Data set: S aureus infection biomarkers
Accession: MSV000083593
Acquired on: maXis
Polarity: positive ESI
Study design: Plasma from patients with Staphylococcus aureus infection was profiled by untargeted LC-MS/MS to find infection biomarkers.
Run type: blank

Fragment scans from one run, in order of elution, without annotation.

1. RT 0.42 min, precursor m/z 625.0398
622.0285;100
623.0318;35
540.0062;16
477.9879;7
558.0172;5
475.9905;5
393.9709;4
541.0070;4
413.9756;4
331.9535;3

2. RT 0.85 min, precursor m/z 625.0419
622.0292;100
623.0335;34
540.0063;14
477.9900;6
558.0151;5
541.0091;5
475.9946;4
455.9866;4
393.9681;4
413.9784;2

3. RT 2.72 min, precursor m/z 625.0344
622.0294;100
623.0332;34
540.0044;14
558.0170;6
477.9921;6
541.0100;4
393.9708;4
475.9937;4
413.9782;4
455.9880;3

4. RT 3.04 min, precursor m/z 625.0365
622.0287;100
623.0320;36
540.0052;18
477.9908;7
558.0165;6
475.9954;5
393.9706;4
541.0070;4
455.9875;4
415.9720;3

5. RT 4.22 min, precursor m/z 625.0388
622.0286;100
623.0319;34
540.0057;16
477.9916;7
558.0142;5
393.9703;4
455.9892;4
475.9955;4
413.9753;4
541.0079;4

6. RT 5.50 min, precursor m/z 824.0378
207.1136;100
120.0811;34
235.1099;18
159.0906;15
110.0701;15
208.1160;14
162.0892;14
310.1793;11
136.0752;10
129.1042;10

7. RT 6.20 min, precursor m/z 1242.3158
416.2137;100
288.1548;36
248.1214;35
136.0736;34
398.2008;31
120.0822;30
147.0769;22
169.0963;16
417.2185;15
270.1492;15

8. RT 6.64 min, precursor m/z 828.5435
184.0738;100
645.4905;29
146.9811;28
185.0754;19
769.4829;18
649.5161;11
478.3304;10
646.4925;9
120.0776;9
769.4470;9

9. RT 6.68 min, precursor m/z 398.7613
337.2065;100
319.1901;28
339.2169;25
163.0159;22
338.2050;20
331.2141;19
184.0736;14
313.2046;12
124.9985;12
321.2097;11

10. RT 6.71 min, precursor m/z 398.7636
337.2047;100
163.0158;22
319.1974;20
184.0706;20
339.2149;15
338.2054;15
313.2079;11
355.2199;11
335.1921;9
340.2227;9

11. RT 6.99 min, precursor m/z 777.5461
184.0735;100
146.9822;61
597.4815;36
721.4752;24
575.4997;23
478.3250;14
722.4810;13
502.3421;10
185.0760;9
576.5093;9

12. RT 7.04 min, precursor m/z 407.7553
184.0729;100
262.2564;22
163.0113;20
189.0056;19
124.9992;14
174.9868;14
263.2563;12
336.1687;11
335.1658;11
131.0007;10

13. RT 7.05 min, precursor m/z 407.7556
184.0729;100
163.0153;42
262.2528;20
125.0013;18
335.1647;13
189.0056;12
264.2690;10
102.0939;8
265.2693;8
334.1628;8

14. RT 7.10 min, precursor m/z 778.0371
184.0737;100
146.9810;70
597.4853;54
721.4758;35
575.5074;21
502.3233;19
478.3294;17
576.5065;15
722.4852;15
598.4902;14

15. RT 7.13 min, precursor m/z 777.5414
184.0730;100
146.9804;62
597.4865;58
721.4805;33
575.5022;29
478.3311;21
185.0771;11
502.3318;11
598.4920;11
722.4815;8

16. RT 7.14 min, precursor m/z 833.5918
184.0739;100
649.5148;26
146.9812;19
773.5016;13
833.5870;10
774.5153;9
650.5199;8
502.3362;6
575.4982;6
185.0775;6

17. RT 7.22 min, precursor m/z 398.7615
337.2039;100
319.1922;29
184.0736;27
338.2060;22
163.0153;22
339.2211;18
331.2131;17
125.0005;17
313.2024;10
320.1971;6

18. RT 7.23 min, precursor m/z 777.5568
184.0734;100
146.9814;56
597.4830;38
721.4769;26
575.5042;19
478.3266;12
502.3260;11
185.0777;8
598.4854;7
465.2437;7

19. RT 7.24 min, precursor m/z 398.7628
337.2046;100
319.1951;41
184.0737;20
331.2153;19
163.0145;19
339.2198;18
124.9992;13
338.2094;11
355.2169;10
313.2080;8

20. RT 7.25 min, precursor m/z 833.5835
184.0735;100
146.9816;19
649.5128;17
650.5223;9
773.5068;8
185.0779;7
833.5853;6
502.3323;5
774.5164;5
575.5042;5

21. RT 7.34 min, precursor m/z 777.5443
184.0737;100
146.9816;46
597.4826;35
721.4713;26
575.5015;14
478.3325;9
185.0780;8
502.3280;7
598.4800;7
722.4837;5

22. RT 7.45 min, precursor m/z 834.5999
184.0730;100
649.5175;14
146.9814;12
773.5148;8
832.5815;7
185.0781;6
650.5271;5
774.5176;4
834.5934;3
502.3259;3

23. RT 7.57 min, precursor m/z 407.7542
184.0734;100
163.0163;29
262.2541;28
125.0003;25
86.0988;17
174.9896;14
189.0077;13
142.9988;13
185.0159;12
334.1664;11

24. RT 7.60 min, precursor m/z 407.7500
184.0733;100
163.0156;24
189.0052;13
262.2515;13
124.9961;13
174.9908;11
203.0215;11
181.0228;10
185.0776;9
263.2575;8

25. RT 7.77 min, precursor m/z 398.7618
337.2061;100
184.0710;71
163.0175;57
339.2211;43
319.1973;35
331.2144;32
125.0018;29
321.2113;23
313.2050;20
338.1999;18

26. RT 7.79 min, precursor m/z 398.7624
184.0735;100
337.2070;83
339.2164;35
319.1948;26
124.9997;17
264.2678;16
216.9778;14
331.2160;13
340.2209;13
163.0116;12

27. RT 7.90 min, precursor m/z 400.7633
184.0743;100
337.2086;24
124.9992;10
264.2673;9
339.2192;9
185.0741;7
319.1970;7
216.9792;6
331.2181;5
256.0038;5

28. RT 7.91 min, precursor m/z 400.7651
184.0729;100
337.2058;17
125.0007;15
339.2213;13
163.0104;9
319.1894;8
264.2671;7
222.0420;6
86.0991;6
338.2079;5

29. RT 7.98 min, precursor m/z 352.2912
184.0731;100
264.2683;56
124.9998;18
265.2721;10
185.0769;8
86.0961;3
82.0660;2
256.2661;2

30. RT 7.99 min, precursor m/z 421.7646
184.0733;100
163.0129;46
334.1663;16
125.0010;13
86.0960;13
169.0150;12
189.0046;11
339.2212;11
203.0215;11
225.0420;11

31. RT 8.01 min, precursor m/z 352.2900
184.0731;100
264.2684;59
125.0001;19
265.2723;9
185.0752;7
86.0970;5
256.2675;3
82.0656;2

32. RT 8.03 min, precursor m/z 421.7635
184.0741;100
163.0143;25
189.0056;19
343.2006;12
255.9843;11
170.9989;10
339.2163;10
124.9984;10
157.0110;10
86.0974;9

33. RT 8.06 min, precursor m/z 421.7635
184.0735;100
163.0137;32
174.9922;21
185.0090;20
264.2670;19
189.0085;18
334.1697;14
124.9979;12
193.0523;11
337.1649;11

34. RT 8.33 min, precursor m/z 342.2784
184.0728;100
124.9988;26
264.2660;23
262.2520;16
265.2722;6
185.0762;4
108.0797;4
263.2487;3
256.2602;3
82.0655;3

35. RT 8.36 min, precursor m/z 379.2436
184.0736;100
262.2546;14
125.0002;13
246.2180;11
274.0028;11
260.2433;10
157.0135;9
258.0059;9
178.1597;9
264.2649;8

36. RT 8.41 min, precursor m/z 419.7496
184.0720;100
163.0145;62
169.0127;30
174.9894;27
189.0089;24
167.0036;22
155.0021;19
140.9834;19
125.0004;19
358.1659;18

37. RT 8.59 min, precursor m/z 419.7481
184.0735;100
163.0153;56
125.0000;31
185.0119;26
140.9872;23
189.0058;17
86.0982;16
157.0152;16
211.0268;14
181.0182;13

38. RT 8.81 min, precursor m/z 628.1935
355.0696;100
285.0104;60
223.0631;57
299.0620;56
225.0427;40
356.0703;34
359.0273;29
286.0102;16
300.0612;14
224.0642;14

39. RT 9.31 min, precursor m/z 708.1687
184.0728;100
708.1683;18
185.0766;15
186.0750;5
357.0709;2
124.9966;2

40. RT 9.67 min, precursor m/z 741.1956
299.0615;100
184.0731;49
359.0285;45
167.0550;32
239.0954;29
300.0617;23
415.0362;20
225.0424;19
355.0710;19
281.0516;18

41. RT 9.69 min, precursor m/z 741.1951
299.0609;100
359.0282;61
184.0735;55
167.0556;55
239.0950;37
300.0618;31
225.0428;30
415.0363;22
344.9774;20
360.0296;18

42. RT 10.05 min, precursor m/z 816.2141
355.0704;100
184.0733;89
299.0624;82
239.0953;60
285.0096;38
359.0272;38
167.0563;32
356.0697;28
225.0429;22
357.0676;21

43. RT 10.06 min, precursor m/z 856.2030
856.2086;100
357.0698;35
355.0691;30
356.0705;28
361.0284;25
358.0663;21
359.0271;17
299.0648;16
373.1015;15
285.0085;14

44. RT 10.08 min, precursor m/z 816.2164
184.0733;100
355.0709;20
185.0762;20
299.0632;19
239.0956;17
285.0102;9
167.0534;8
300.0635;8
225.0442;7
186.0801;7

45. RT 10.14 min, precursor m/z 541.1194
541.1193;100
301.0579;7
283.2818;5
299.0602;4
282.2810;4
300.0559;3
361.0227;2
167.0537;2
302.0592;2
151.0453;2

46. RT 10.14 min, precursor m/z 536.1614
299.0625;100
167.0543;35
300.0600;25
282.2790;24
281.0516;21
344.9765;18
149.0444;13
415.0344;12
239.0941;11
225.0435;10

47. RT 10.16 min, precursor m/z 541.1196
541.1199;100
301.0574;6
282.2773;5
283.2752;4
346.9793;3
167.0558;3
299.0573;2
283.0511;2
302.0638;2
149.0479;2

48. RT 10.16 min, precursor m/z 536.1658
299.0620;100
167.0562;43
282.2811;31
300.0626;29
344.9771;21
281.0523;20
239.0947;17
149.0451;16
415.0368;14
301.0610;11

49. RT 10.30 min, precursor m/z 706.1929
184.0724;100
706.1917;28
356.0783;6
358.0632;6
225.0567;6
287.0113;6
357.0699;6
185.0772;5
224.0701;5
361.0255;5

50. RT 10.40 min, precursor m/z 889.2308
355.0692;100
299.0609;90
239.0951;89
359.0276;83
225.0429;62
429.0874;45
360.0327;38
356.0699;32
167.0571;30
285.0091;30

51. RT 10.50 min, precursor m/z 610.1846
355.0698;100
239.0964;74
299.0627;49
285.0117;47
356.0715;38
167.0557;30
418.9954;26
300.0646;17
149.0448;16
240.0999;16

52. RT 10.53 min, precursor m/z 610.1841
355.0698;100
239.0952;63
285.0099;63
299.0625;51
356.0705;39
167.0560;31
418.9960;21
221.0843;16
357.0672;15
240.0961;15

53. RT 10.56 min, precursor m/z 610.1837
355.0696;100
239.0950;57
285.0099;54
299.0617;49
356.0705;35
167.0555;29
418.9953;20
357.0672;17
221.0850;15
300.0620;14

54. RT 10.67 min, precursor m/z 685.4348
685.4406;100

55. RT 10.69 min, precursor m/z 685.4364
685.4363;100
685.3107;3

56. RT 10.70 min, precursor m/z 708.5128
551.3296;100
495.2649;87
607.3892;81
663.4490;61
552.3268;37
439.2028;37
496.2661;35
608.3915;30
664.4628;24
184.0740;23

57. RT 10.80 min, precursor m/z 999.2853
355.0708;100
299.0620;46
371.1018;43
359.0276;43
356.0712;36
429.0898;29
357.0703;24
223.0644;20
445.1236;17
285.0121;16

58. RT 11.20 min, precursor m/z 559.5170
559.5164;100
225.0483;3

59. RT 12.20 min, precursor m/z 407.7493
184.0731;100
163.0146;83
189.0051;52
125.0002;47
335.1671;37
174.9881;35
185.0101;32
181.0250;28
191.0009;23
170.9950;21

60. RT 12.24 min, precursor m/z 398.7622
337.2039;100
319.1944;34
339.2207;23
163.0158;21
338.2080;19
184.0742;18
331.2139;15
313.2028;12
125.0001;10
355.2160;8

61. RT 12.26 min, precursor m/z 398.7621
337.2048;100
319.1939;38
163.0150;20
338.2068;18
331.2152;18
339.2195;17
184.0729;16
313.2047;11
125.0001;9
181.0267;7

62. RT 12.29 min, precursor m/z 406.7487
335.1655;100
163.0163;59
184.0727;54
333.1513;53
124.9990;28
336.1693;22
181.0257;19
351.1628;16
331.1411;16
256.0025;14
